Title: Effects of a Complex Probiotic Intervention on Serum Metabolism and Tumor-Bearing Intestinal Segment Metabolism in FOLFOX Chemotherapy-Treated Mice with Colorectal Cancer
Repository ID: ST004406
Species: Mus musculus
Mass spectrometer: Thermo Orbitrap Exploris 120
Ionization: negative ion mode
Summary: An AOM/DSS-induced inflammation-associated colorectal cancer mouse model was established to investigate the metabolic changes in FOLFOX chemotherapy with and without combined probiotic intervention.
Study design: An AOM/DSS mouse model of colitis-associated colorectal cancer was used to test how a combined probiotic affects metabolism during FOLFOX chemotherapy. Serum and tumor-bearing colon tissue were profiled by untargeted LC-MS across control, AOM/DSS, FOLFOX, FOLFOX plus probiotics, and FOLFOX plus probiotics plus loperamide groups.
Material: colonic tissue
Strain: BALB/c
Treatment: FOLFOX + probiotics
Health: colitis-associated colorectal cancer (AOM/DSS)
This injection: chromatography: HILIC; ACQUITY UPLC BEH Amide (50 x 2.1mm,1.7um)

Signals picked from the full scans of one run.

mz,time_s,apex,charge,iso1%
596.524,122,1.4e5,-,-
463.185,122,1.4e5,-,-
329.037,122,1.3e5,-,-
415.305,122,1.2e5,-,-
99.008,123,6.1e5,-,-
98.020,123,2.6e5,-,-
180.027,123,2.1e5,-,-
217.002,124,1.4e6,1,8
201.025,124,1.2e6,1,12
392.032,124,8.3e5,1,15
256.093,124,2.3e5,-,-
365.013,124,1.6e5,-,-
131.071,124,1.4e5,-,-
158.988,124,1.3e5,-,-
197.056,124,1.2e5,-,-
234.975,124,1.1e5,-,-
240.098,124,1.0e6,1,12
303.093,124,6.7e5,1,13
284.061,124,4.7e5,-,-
332.037,124,1.5e5,-,-
287.056,125,9.3e5,-,-
200.060,125,8.3e5,-,-
215.072,125,5.2e5,-,-
286.060,125,2.6e5,-,-
174.016,125,2.3e5,-,-
226.082,125,1.7e5,-,-
249.078,126,8.0e5,-,-
269.053,126,3.3e5,-,-
233.077,126,2.2e5,-,-
248.081,126,1.9e5,-,-
607.346,126,1.8e5,-,-
241.118,126,3.7e5,-,-
467.300,126,1.7e5,-,-
197.066,126,1.5e5,-,-
257.042,126,1.1e5,-,-
407.279,127,1.4e6,1,28
305.055,127,3.8e5,-,-
631.311,127,3.3e5,-,-
368.050,127,3.0e5,-,-
453.284,127,2.9e5,1,25
485.089,127,2.6e5,1,28
407.177,127,2.5e5,-,-
346.044,127,2.2e5,-,-
235.038,127,2.1e5,-,-
370.230,127,1.8e5,-,-
279.134,127,1.5e5,-,-
344.181,127,1.3e5,-,-
470.274,127,1.2e5,-,-
100.933,127,1.2e5,-,-
291.044,128,7.1e5,1,15
747.563,128,6.1e5,1,46
354.039,128,4.2e5,-,-
265.118,128,3.7e5,-,-
247.042,128,3.0e5,-,-
213.066,128,2.6e5,-,-
204.012,128,2.3e5,-,-
184.047,128,1.6e5,-,-
183.001,128,1.2e5,-,-
132.012,128,1.1e5,-,-
778.558,128,1.9e5,1,44
232.027,128,1.4e5,-,-
775.594,128,1.3e5,-,-
101.980,128,1.3e5,-,-
339.013,129,5.9e5,-,-
191.082,129,4.2e5,-,-
240.035,129,2.0e5,-,-
230.030,129,1.4e5,-,-
273.108,130,3.1e5,-,-
188.971,130,2.4e5,-,-
189.033,130,2.3e5,-,-
219.014,130,1.1e5,-,-
201.124,130,7.3e5,-,-
259.075,130,2.7e5,-,-
119.946,130,2.3e5,-,-
352.077,130,1.6e5,-,-
172.994,130,1.5e5,-,-
129.975,130,1.2e5,-,-
129.030,131,1.1e6,-,-
336.061,131,6.2e5,-,-
231.134,131,5.3e5,-,-
273.065,131,5.2e5,-,-
86.024,131,5.1e5,-,-
363.151,131,3.6e5,-,-
300.155,131,2.5e5,-,-
235.108,131,1.3e5,-,-
202.987,132,4.4e5,-,-
157.025,132,4.4e5,-,-
328.039,132,4.0e5,-,-
187.009,132,3.5e5,-,-
153.030,132,2.2e5,-,-
98.020,132,2.2e5,-,-
341.109,132,2.0e5,-,-
510.157,132,1.8e5,-,-
342.058,132,1.7e5,-,-
344.012,132,1.6e5,-,-
340.067,132,1.5e5,-,-
322.044,132,1.5e5,-,-
332.109,132,1.4e5,-,-
268.030,132,1.4e5,-,-
306.057,132,9.8e5,1,10
